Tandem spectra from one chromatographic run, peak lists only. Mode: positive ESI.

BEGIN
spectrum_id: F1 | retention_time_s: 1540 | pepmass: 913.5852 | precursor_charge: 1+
# m/e  RA
495.3755  4
616.2841  5
657.3724  100
659.3661  50
685.3500  24
751.6108  3
776.7111  4
845.0059  7
876.9202  3
894.8141  16
895.6093  2
END

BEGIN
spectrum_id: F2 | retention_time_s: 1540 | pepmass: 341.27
# m/e  RA
125.1558  9
147.0911  9
187.0471  9
210.2505  35
211.0402  20
229.0026  9
239.2414  10
241.1242  9
255.1607  18
258.2693  13
264.2216  12
280.1582  25
285.0296  9
295.2592  8
298.2902  87
313.3223  11
322.3971  18
323.1065  100
END

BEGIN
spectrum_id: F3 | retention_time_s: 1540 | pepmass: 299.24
# m/e  RA
95.0441  28
97.0233  20
109.0933  16
123.0324  18
161.1023  15
165.0790  19
171.1483  21
179.1298  41
183.2188  17
189.1155  23
193.0688  18
239.1343  23
240.0745  15
253.1551  51
257.1340  45
262.9209  17
271.0422  27
281.0467  100
END

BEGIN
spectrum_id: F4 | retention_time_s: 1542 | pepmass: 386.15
# m/e  RA
134.0093  2
185.0589  2
269.2097  4
281.2624  2
293.3285  3
296.8356  3
299.1512  2
303.7774  3
304.2898  4
321.6613  2
326.0083  3
344.7253  3
345.2513  2
350.1519  5
356.2243  2
367.2272  3
369.0498  100
371.3655  3
END

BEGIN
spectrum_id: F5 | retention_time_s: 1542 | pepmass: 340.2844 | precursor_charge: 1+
# m/e  RA
109.1385  9
162.1553  9
168.0831  9
189.1740  12
210.1357  100
217.0802  8
228.2227  26
240.1605  9
256.2314  19
257.2679  28
258.1819  42
259.1993  17
263.1282  29
298.2500  62
299.1747  11
311.1412  12
322.0515  68
327.8260  9
END

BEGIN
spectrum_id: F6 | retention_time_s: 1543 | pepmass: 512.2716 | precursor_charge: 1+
# m/e  RA
195.1274  26
212.0553  64
247.9094  24
300.0375  17
308.9783  45
334.1947  41
335.1996  18
354.2067  35
366.0395  100
398.4537  24
407.1581  57
431.3210  36
453.0148  37
467.1819  67
471.0926  36
480.5717  46
493.1630  43
494.2537  48
END

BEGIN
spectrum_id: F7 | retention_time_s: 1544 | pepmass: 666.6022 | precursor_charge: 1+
# m/e  RA
397.3958  8
527.8516  11
532.5604  8
543.2690  12
547.3345  13
554.0648  12
581.8328  7
606.7989  15
607.4262  100
608.7272  26
611.5120  18
613.4117  9
617.7398  9
620.8833  11
624.2230  11
649.3215  23
650.2544  9
653.9750  19
END

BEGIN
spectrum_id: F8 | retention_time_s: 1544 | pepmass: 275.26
# m/e  RA
88.9671  33
106.9611  100
119.0583  3
163.1142  6
168.0602  4
173.0432  3
199.1577  7
203.1712  4
215.0499  6
230.9574  11
232.8882  8
233.9577  13
247.0652  14
248.1162  5
257.2376  8
258.0690  12
260.1603  11
261.1482  5
END

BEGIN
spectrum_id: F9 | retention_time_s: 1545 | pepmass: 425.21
# m/e  RA
149.0671  2
281.2200  9
308.9924  3
327.3391  2
347.1176  2
365.1796  100
366.2720  3
368.9715  3
384.0732  2
407.1669  10
END

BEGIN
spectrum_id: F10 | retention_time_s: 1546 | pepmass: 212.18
# m/e  RA
93.9412  11
118.9201  13
152.0694  5
170.0799  100
194.0642  4
195.0102  12
END

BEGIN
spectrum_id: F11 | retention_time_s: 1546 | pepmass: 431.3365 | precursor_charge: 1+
# m/e  RA
172.1881  5
207.1829  3
268.9763  3
289.9187  2
328.6978  4
331.3068  4
363.0243  8
368.3171  2
379.3849  5
395.1922  8
398.3369  3
413.2635  100
414.3064  3
415.2337  2
END

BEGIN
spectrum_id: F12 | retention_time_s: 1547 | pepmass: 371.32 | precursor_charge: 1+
# m/e  RA
110.8955  19
128.9501  65
146.9171  49
150.9988  3
157.2020  5
227.1181  11
239.2130  5
252.9235  8
259.0251  100
313.2093  4
327.9727  14
329.1224  58
329.9537  7
339.1446  3
352.3099  4
353.0333  15
354.3526  3
355.1434  6
END

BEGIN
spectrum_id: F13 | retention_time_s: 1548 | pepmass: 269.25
# m/e  RA
80.9338  3
107.0455  16
123.1296  3
136.9655  3
143.1791  2
148.9260  8
155.1157  2
163.0957  5
185.1210  4
195.1734  3
199.0515  4
212.9829  4
219.1418  46
227.1648  2
233.2419  4
237.1829  100
240.0811  2
251.1024  23
END

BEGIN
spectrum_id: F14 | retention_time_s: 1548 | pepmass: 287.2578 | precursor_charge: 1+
# m/e  RA
118.1468  11
123.0536  15
157.1564  11
182.9811  12
195.0598  20
199.1718  14
205.1509  15
213.0191  12
217.1671  28
228.8482  10
230.9870  13
243.9918  15
245.1535  32
254.9762  47
269.1057  100
271.1597  34
272.3276  11
273.1642  13
END

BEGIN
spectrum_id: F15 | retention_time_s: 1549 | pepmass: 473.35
# m/e  RA
220.0255  4
259.9191  4
295.2717  29
311.1371  5
345.1855  9
367.2397  3
401.9402  5
412.8346  7
413.3908  95
427.2473  6
431.1720  100
436.2909  6
437.0659  4
449.3725  3
454.2695  13
455.2595  13
456.1803  4
473.3451  34
END

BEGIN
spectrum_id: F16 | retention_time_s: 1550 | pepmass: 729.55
# m/e  RA
323.1602  48
351.1964  14
355.2012  12
588.4216  24
603.3773  20
604.7542  23
643.8076  100
669.1110  18
670.8396  56
683.5834  4
696.7973  20
703.6747  96
710.8721  21
END

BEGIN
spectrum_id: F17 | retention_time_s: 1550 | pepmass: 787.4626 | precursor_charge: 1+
# m/e  RA
325.3629  3
476.4417  4
525.1475  23
531.4863  11
551.3130  61
561.3767  100
576.9114  16
582.4191  5
613.6417  3
619.1581  6
651.5242  3
705.4153  16
719.4203  5
724.9167  10
729.3107  8
750.9521  3
769.3193  12
769.8221  8
END

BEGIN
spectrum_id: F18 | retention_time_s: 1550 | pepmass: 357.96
# m/e  RA
225.1597  4
276.2236  11
288.9263  3
297.1359  2
301.1698  3
316.9095  100
339.3480  9
340.1985  5
END

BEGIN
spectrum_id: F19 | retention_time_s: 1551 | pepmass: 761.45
# m/e  RA
325.3640  19
336.1644  14
397.1861  38
444.2571  23
533.3261  22
535.0724  29
535.6351  100
551.1883  57
555.6470  27
557.8098  18
567.1970  49
573.3911  33
577.4122  15
637.0618  19
692.5806  31
701.4060  41
724.0347  22
743.4097  32
END

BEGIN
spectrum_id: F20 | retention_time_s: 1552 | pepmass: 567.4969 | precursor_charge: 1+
# m/e  RA
199.1949  15
254.9483  10
273.9182  23
311.3008  32
313.3194  30
382.8776  32
398.7987  16
425.7253  21
430.6683  58
473.4157  25
481.0815  10
507.2101  100
513.2344  17
521.4786  14
523.8937  22
526.1561  25
549.5570  64
550.3779  18
END

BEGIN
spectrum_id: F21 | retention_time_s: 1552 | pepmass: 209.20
# m/e  RA
121.1644  2
127.0400  100
131.0239  9
137.9201  4
147.1178  3
149.1440  7
149.8205  15
167.1815  7
167.8992  25
172.1745  5
191.0324  30
191.8216  4
193.0320  2
194.1413  26
END

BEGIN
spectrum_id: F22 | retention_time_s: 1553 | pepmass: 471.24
# m/e  RA
217.8575  72
219.2375  8
282.9765  8
308.7231  13
325.0279  12
355.0673  10
356.1769  9
398.1042  9
412.3503  9
415.5014  15
429.0572  22
429.6638  15
430.1750  100
439.0588  11
447.0933  10
447.8032  16
452.4465  14
453.4899  31
END

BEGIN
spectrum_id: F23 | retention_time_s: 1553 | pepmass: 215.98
# m/e  RA
120.9640  3
133.9024  2
148.0106  2
169.1692  2
170.1288  2
173.1749  2
174.0955  2
174.8501  100
187.0839  8
188.1843  5
197.8815  29
198.8815  3
END

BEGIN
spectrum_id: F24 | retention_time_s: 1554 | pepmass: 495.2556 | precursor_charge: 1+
# m/e  RA
183.8198  2
205.1982  2
317.0228  6
333.1685  5
334.0080  17
335.1492  6
373.6566  2
382.1038  7
383.1148  100
453.3475  7
475.0219  2
477.3381  11
END

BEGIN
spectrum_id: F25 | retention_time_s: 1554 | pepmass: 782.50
# m/e  RA
305.2464  17
311.3018  29
463.4991  18
511.2751  16
521.4499  100
532.7656  39
537.2014  23
539.5186  62
553.2568  22
556.3384  45
657.3589  14
662.7077  19
679.3975  31
722.6210  27
736.0627  34
738.5288  12
746.4751  70
764.4332  28
END

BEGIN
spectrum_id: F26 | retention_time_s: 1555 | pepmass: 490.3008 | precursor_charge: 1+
# m/e  RA
170.0299  8
195.0711  4
211.9947  100
221.2457  3
252.0791  3
263.1542  5
300.7311  7
332.2130  5
390.3461  4
408.3250  15
409.3205  4
417.1547  4
449.3499  9
455.2144  5
461.3958  5
463.5013  4
469.1791  5
473.2624  39
END

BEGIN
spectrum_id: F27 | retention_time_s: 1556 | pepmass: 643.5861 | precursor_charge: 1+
# m/e  RA
203.0812  8
316.9134  13
413.2812  27
430.7888  10
457.2759  27
478.0638  13
485.2211  15
498.9435  8
506.9864  33
537.1588  12
584.2452  15
597.5685  25
602.5355  14
606.2002  11
607.0831  49
614.9876  15
625.4007  100
626.0231  7
END

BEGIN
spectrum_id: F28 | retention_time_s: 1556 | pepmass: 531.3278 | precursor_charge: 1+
# m/e  RA
315.3256  44
331.3063  24
333.2264  18
348.4203  16
391.3253  16
396.0058  19
452.4738  21
453.3241  17
473.1982  53
475.0148  21
483.1713  33
485.1892  28
486.3550  27
489.5285  30
513.4086  100
514.3470  15
521.9078  29
522.4776  17
END

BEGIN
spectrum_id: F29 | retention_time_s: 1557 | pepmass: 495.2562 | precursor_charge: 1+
# m/e  RA
157.1169  3
157.9003  3
205.0698  5
317.1491  6
318.2148  7
333.2676  4
334.0536  17
335.2247  31
336.2975  9
383.1034  60
384.1257  100
396.9553  3
413.2379  4
415.1932  3
427.9062  8
435.8811  7
438.2614  5
478.4009  4
END

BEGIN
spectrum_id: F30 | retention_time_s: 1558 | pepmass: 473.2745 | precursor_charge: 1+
# m/e  RA
134.9787  16
136.0710  4
277.1418  5
295.1356  100
296.1367  24
413.2358  8
414.2992  3
431.2727  8
432.2671  4
457.2930  4
END

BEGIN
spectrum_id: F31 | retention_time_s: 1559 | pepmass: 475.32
# m/e  RA
135.0824  35
279.2180  5
295.1255  100
296.0953  95
297.0972  51
346.0969  7
392.2951  8
414.2400  14
414.8419  6
415.3940  15
417.4071  10
419.1096  13
429.1715  6
431.4233  17
432.3491  26
433.3672  12
456.3362  6
457.3697  41
END

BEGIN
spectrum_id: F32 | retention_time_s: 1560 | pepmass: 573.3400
# m/e  RA
251.2683  2
271.0540  9
304.1438  2
316.8569  29
317.7809  3
318.8515  100
320.1435  13
359.8263  2
412.4590  6
473.1547  13
531.3919  2
554.7750  2
555.3496  10
END

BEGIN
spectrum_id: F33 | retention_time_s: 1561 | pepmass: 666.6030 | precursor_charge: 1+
# m/e  RA
346.9942  6
364.7605  6
385.2257  7
410.4855  7
411.2902  12
412.3466  9
459.2480  7
467.1763  8
539.3826  8
547.4092  11
554.6717  6
561.1659  9
606.3795  28
607.3925  100
609.0613  12
619.6430  7
648.5455  24
649.5677  12
END

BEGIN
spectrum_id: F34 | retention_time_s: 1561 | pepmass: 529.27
# m/e  RA
198.9156  44
215.9747  15
302.9582  63
345.9926  16
362.1736  17
369.3544  13
424.7371  15
429.1786  17
438.2323  24
465.1618  20
467.6842  19
469.2291  13
483.2610  15
487.6730  12
499.5365  12
510.2793  11
511.1805  100
512.4249  17
END

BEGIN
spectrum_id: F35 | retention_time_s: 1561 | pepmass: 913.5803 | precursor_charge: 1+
# m/e  RA
292.0824  6
443.1881  14
495.4548  2
573.7505  5
616.5454  3
631.1165  11
657.3901  100
659.2714  53
699.5890  3
751.1553  2
757.0391  6
852.9793  4
875.0745  10
877.2877  4
END

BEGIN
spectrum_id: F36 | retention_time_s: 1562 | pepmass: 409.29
# m/e  RA
118.8879  6
188.0335  4
225.1947  15
233.0684  4
251.0846  5
261.1890  11
272.0358  5
281.2448  27
297.1515  100
315.1958  3
335.1972  4
351.1505  6
363.0294  4
364.3804  3
366.9951  21
386.3949  8
391.1737  76
392.3399  11
END

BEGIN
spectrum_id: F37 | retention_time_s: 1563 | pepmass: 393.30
# m/e  RA
110.9700  12
148.9198  23
151.0242  26
168.9850  27
231.1843  48
257.0966  11
265.2286  46
281.1994  100
294.3637  19
313.1424  17
325.0574  11
343.0044  23
349.1936  28
352.0945  13
364.3063  11
375.1328  32
376.0124  32
378.0505  33
END

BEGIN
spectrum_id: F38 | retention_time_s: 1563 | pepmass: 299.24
# m/e  RA
104.9681  20
109.0207  43
123.0314  13
135.1100  22
143.1512  21
144.9932  20
165.1258  25
175.1548  24
186.9883  12
189.1261  19
249.1540  13
253.1360  58
255.2422  18
257.0853  21
271.1567  31
281.2970  100
282.1840  18
285.2420  15
END

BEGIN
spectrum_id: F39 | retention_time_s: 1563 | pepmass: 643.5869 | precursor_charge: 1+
# m/e  RA
336.6746  48
359.2223  38
390.4073  26
457.7411  45
464.3990  47
478.4442  49
527.9738  28
528.9858  47
544.1743  29
548.8341  23
563.2108  17
572.0753  26
598.0699  100
602.6985  35
607.2502  26
607.9860  58
616.0284  20
626.1115  33
END

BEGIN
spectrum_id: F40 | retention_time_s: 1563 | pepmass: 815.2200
# m/e  RA
583.3727  11
606.6793  73
612.6772  74
651.1293  12
677.0184  44
732.4510  100
787.7316  38
797.6469  38
END

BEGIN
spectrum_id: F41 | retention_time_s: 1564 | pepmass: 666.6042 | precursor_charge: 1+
# m/e  RA
354.1609  11
369.3375  11
486.5549  10
489.9262  8
517.1541  6
547.3654  39
548.2353  16
562.5157  6
567.0728  10
585.5137  35
607.3587  90
608.4332  100
620.8104  7
623.7361  7
625.2827  7
635.2865  7
649.2800  15
658.1885  25
END

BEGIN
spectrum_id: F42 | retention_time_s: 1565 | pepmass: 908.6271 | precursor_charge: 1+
# m/e  RA
289.2249  15
411.1228  32
441.4498  42
458.3945  100
544.8915  72
549.2846  17
549.8077  64
567.6921  21
571.4539  40
577.6282  61
578.7500  6
630.4532  29
750.3435  39
769.7923  31
849.5872  66
850.7478  43
END

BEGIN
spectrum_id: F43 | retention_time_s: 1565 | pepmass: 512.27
# m/e  RA
187.1545  23
265.0515  29
282.8245  22
304.2552  24
318.2811  50
333.0199  100
354.3892  57
366.2451  21
390.0501  40
398.2464  43
427.0965  30
429.1171  34
431.4184  93
444.2346  68
483.5172  29
493.7352  70
494.4378  82
494.9926  22
END

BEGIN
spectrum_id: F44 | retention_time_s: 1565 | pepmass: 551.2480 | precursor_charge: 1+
# m/e  RA
257.9105  2
325.2160  100
367.2743  3
381.2512  2
384.2857  3
410.0430  3
431.2123  4
443.2335  2
463.4222  3
468.1821  4
479.3236  2
485.2196  4
491.3214  5
504.8097  3
521.8375  2
533.3828  35
END

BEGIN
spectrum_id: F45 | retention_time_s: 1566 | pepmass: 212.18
# m/e  RA
93.9723  9
118.9713  10
152.0278  6
170.0905  100
194.1508  3
195.0857  11
END

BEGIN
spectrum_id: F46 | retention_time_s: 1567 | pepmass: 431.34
# m/e  RA
216.9833  2
226.8570  4
253.1611  3
264.0061  3
269.1414  10
294.8723  6
311.1019  2
313.2394  4
357.1549  2
359.9697  3
362.7179  24
363.3099  6
367.2594  2
373.2873  2
389.0597  3
407.8484  4
413.3154  100
END

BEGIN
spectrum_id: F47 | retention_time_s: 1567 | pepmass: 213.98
# m/e  RA
88.1161  5
93.9585  6
95.0917  2
119.0105  17
119.9765  6
153.1387  12
153.9957  2
157.9948  11
163.0995  2
166.9731  5
170.0229  19
171.1266  100
172.0564  6
172.9262  59
186.1004  6
195.0930  18
196.1935  20
197.1388  3
END

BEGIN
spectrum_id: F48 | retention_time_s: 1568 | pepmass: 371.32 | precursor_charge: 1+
# m/e  RA
111.1087  13
128.9588  51
146.9104  89
192.1531  6
238.2987  7
240.8991  31
253.2206  14
258.9425  100
267.1981  11
290.2411  10
302.8052  8
328.1122  20
329.0427  16
330.1615  6
335.0237  6
343.2789  9
353.2797  14
354.1882  16
END

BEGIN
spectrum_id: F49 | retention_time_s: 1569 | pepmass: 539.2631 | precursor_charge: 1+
# m/e  RA
191.0271  6
247.1270  4
253.2034  100
254.1822  7
259.7674  5
323.0649  6
331.0495  5
373.8883  6
385.3519  6
388.8237  8
414.0363  4
422.8332  4
457.4431  7
479.2589  14
502.9845  4
504.4676  5
505.1569  4
521.3328  14
END

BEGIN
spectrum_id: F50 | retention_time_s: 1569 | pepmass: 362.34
# m/e  RA
135.0802  7
182.1049  21
200.2582  9
216.2000  8
226.9010  7
236.1610  11
238.2825  8
244.9893  26
263.2179  12
267.2611  12
280.3083  100
303.2236  21
305.3014  8
317.0326  15
320.2782  11
320.9311  56
343.8512  8
348.2017  8
END

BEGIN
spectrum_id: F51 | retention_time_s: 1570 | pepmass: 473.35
# m/e  RA
135.1279  23
218.9839  4
277.0320  10
295.1214  96
306.1782  4
311.0835  3
345.2145  7
347.4204  4
392.2326  4
413.2943  100
417.0648  3
430.7003  27
431.3390  81
432.1965  8
437.0753  4
445.4138  4
455.2890  11
456.4885  3
END

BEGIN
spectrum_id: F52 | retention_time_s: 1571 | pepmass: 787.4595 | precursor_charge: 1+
# m/e  RA
306.9591  2
351.2090  3
437.2243  6
479.3392  6
548.7913  3
551.1406  5
559.1993  5
561.3785  100
577.2947  27
624.2814  10
634.7863  15
705.4252  7
706.2422  7
728.4501  4
751.5361  5
752.4673  7
759.3563  11
769.5024  5
END

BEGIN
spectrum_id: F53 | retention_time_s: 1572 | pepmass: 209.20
# m/e  RA
80.8754  3
98.8633  3
116.9187  5
127.0072  100
131.0536  3
149.1474  4
150.0386  3
151.0377  6
163.1201  8
163.9625  2
167.8854  21
181.1656  4
183.1149  3
191.0121  10
194.1522  9
END

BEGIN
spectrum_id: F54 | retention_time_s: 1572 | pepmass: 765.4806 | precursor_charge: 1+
# m/e  RA
425.4166  5
463.2145  7
525.5816  8
536.6444  10
585.4246  18
616.3693  5
620.2389  7
624.6329  6
629.2275  13
645.5408  13
648.9827  10
685.1607  5
696.6863  15
705.3477  100
719.5955  10
733.5747  8
747.0087  8
747.8340  10
END

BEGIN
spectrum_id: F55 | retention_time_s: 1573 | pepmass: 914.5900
# m/e  RA
406.1739  3
495.2644  6
498.5046  3
580.2001  2
614.4282  5
631.3390  2
657.2275  100
658.3657  21
659.2687  53
660.2119  9
710.5641  3
751.5443  14
752.7041  8
854.1284  9
868.0923  4
878.3096  5
END

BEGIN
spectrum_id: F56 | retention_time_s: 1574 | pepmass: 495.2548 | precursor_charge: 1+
# m/e  RA
205.0405  6
219.1207  4
317.0390  7
328.3940  3
333.1474  5
334.3037  17
335.2057  4
383.1581  100
383.8342  4
391.2397  3
411.4724  3
426.2702  4
435.3447  9
450.7911  3
453.2823  29
453.9602  3
477.2361  13
485.9488  5
END

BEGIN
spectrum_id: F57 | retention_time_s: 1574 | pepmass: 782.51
# m/e  RA
285.2070  87
311.2822  79
413.9987  19
511.4042  52
521.3896  100
537.1639  42
539.7570  13
572.6119  36
596.1589  45
644.2027  32
693.4972  15
702.0541  17
721.4095  15
722.4792  94
747.4195  20
764.4484  37
765.1628  50
765.6955  13
END

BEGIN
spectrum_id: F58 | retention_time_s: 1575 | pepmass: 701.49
# m/e  RA
332.9180  10
337.1615  49
345.2931  8
363.3331  22
391.0766  23
459.9949  36
476.3486  18
538.2834  6
555.2233  15
582.8652  7
613.2429  20
627.9460  6
642.4450  10
647.3820  9
656.3589  10
657.8002  20
665.2490  14
683.6636  100
END

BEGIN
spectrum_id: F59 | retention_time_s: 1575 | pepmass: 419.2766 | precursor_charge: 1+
# m/e  RA
155.0468  13
194.0067  9
208.1857  13
249.1904  14
270.3143  8
281.1371  10
283.2905  10
293.1565  100
294.0048  10
314.3015  9
338.7215  11
347.3094  10
349.8944  12
373.4278  9
376.3822  9
400.3970  23
401.2595  46
402.3718  11
END

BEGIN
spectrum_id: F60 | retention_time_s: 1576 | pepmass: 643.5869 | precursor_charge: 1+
# m/e  RA
209.0070  79
282.9832  25
307.2218  36
415.2610  20
439.0283  20
466.2982  100
496.2487  67
504.2966  43
507.0915  54
527.1354  28
567.0035  20
575.4300  37
579.0131  40
584.6242  33
611.4505  35
612.4874  45
625.4743  25
634.0740  65
END

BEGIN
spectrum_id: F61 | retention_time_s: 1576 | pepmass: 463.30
# m/e  RA
238.2491  14
285.2268  16
285.9934  30
295.2633  20
312.3016  45
319.1581  15
321.1797  15
333.2366  19
337.1463  72
351.2631  31
356.3450  37
377.2101  54
380.2693  85
382.1750  41
403.4253  16
424.8786  17
427.2953  23
445.2181  100
END

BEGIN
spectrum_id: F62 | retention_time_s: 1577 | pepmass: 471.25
# m/e  RA
182.0309  10
207.1239  17
217.9576  100
252.1805  9
289.1302  10
318.2509  12
344.9834  10
370.9448  11
374.7559  12
376.3677  8
386.2339  13
425.2775  13
430.0914  92
447.7646  14
452.1887  24
453.1330  53
453.6802  18
454.2150  30
END

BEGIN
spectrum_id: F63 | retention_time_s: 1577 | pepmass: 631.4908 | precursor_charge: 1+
# m/e  RA
318.6955  27
319.2430  100
320.0555  13
356.3697  15
375.3961  66
378.9644  37
480.2251  18
485.5526  15
494.5678  23
513.0815  13
547.1309  29
554.4053  30
571.2679  30
571.8632  57
573.2006  28
590.1597  26
613.1125  48
614.4800  39
END

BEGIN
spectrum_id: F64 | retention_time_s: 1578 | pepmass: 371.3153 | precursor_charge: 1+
# m/e  RA
111.0250  21
129.0707  74
130.0127  26
144.0614  11
147.0427  100
147.9987  18
240.7425  12
255.2445  14
259.0135  69
259.9497  76
290.1400  28
313.2595  21
316.0916  16
331.0326  10
338.3653  13
354.3043  49
355.1359  12
356.0684  22
END

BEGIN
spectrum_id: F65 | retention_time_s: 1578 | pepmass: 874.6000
# m/e  RA
319.0000  10
421.1957  34
497.3738  38
557.1667  12
577.3334  7
596.2913  26
610.4507  26
656.8339  29
728.3806  30
756.4261  62
797.4379  57
803.9199  57
838.4799  75
839.2792  36
855.6178  100
END

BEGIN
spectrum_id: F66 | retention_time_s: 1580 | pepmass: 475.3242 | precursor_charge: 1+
# m/e  RA
295.3347  14
296.2189  14
297.2647  6
394.2767  14
414.2709  31
415.2285  22
418.9907  7
431.3320  10
432.2258  28
433.1889  13
439.2532  6
456.4594  14
457.3128  100
458.4030  9
END

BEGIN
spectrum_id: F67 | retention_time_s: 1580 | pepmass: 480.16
# m/e  RA
200.0514  17
243.0184  42
302.0711  15
312.0238  25
313.2028  35
317.0020  18
318.2223  31
341.0708  22
367.0558  100
388.4706  14
398.2809  17
419.3355  41
434.3505  14
436.0312  17
452.2027  15
461.1353  64
462.1747  68
463.1803  19
END

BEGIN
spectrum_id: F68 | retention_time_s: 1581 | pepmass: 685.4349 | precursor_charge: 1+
# m/e  RA
247.2430  26
254.2235  24
345.1312  13
367.1995  35
485.2852  22
543.1932  16
556.4969  28
587.1288  33
602.6105  100
603.2006  18
616.9689  33
622.0315  12
623.4618  14
625.6771  68
641.6768  28
643.2650  19
667.4785  52
670.4893  14
END

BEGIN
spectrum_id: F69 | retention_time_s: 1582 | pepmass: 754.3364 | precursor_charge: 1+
# m/e  RA
493.1703  7
505.2957  2
549.1647  100
566.0856  2
573.3549  2
643.0456  34
693.4106  6
694.3918  12
736.2514  5
END

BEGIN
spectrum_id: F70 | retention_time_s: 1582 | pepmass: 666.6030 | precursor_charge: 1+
# m/e  RA
213.2235  17
378.2505  19
450.1041  12
486.2025  11
547.3080  12
561.4404  21
592.9661  24
605.3505  23
606.2819  13
607.0113  41
607.5408  100
621.7476  10
625.4846  25
631.4946  33
635.1424  14
648.5133  65
649.3395  11
657.3865  26
END

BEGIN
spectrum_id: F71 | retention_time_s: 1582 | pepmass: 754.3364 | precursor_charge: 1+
# m/e  RA
493.1066  4
525.1190  2
549.1259  44
550.1660  100
567.0916  3
575.2364  4
635.3789  3
639.5903  3
642.7977  3
643.3614  9
644.0964  36
695.6675  8
696.4457  3
709.1750  5
712.5596  3
END

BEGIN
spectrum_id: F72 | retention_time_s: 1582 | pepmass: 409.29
# m/e  RA
176.9989  8
177.8920  8
230.2663  9
239.0904  8
248.2307  11
277.2370  8
278.9582  9
281.2013  100
297.1920  44
304.6799  10
307.3254  12
309.3396  20
349.3205  11
367.2527  18
372.8781  19
377.3945  9
382.3898  13
391.2590  39
END

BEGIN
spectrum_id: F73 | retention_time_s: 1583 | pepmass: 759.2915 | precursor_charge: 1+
# m/e  RA
391.2661  100
416.6613  35
484.1536  37
507.4950  92
522.2050  35
539.5742  31
555.8069  35
587.7001  35
592.2262  36
643.4172  31
659.3328  49
673.5339  24
674.4154  41
677.4631  55
687.7824  52
698.4196  50
722.6190  80
742.2657  43
END

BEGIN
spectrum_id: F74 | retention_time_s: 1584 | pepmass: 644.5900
# m/e  RA
197.1498  9
298.3179  17
417.0784  11
437.1841  14
470.3458  15
480.3474  13
480.8485  15
489.8224  16
549.1307  18
550.0833  100
565.5621  17
575.7578  20
584.7276  11
586.4792  33
608.6670  18
615.0034  12
616.4833  10
626.5339  29
END

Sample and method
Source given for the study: sea water
Instrument: TSQ Vantage (Thermo Scientific)
This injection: setting: coastal bay, surface water; material: surface seawater; method: reverse phase LC, TSQ Vantage SRM, ESI
Title: MetaboLights MTBLS293 - GNPS Metabolites from surface seawater collected in Narragansett Bay
Repository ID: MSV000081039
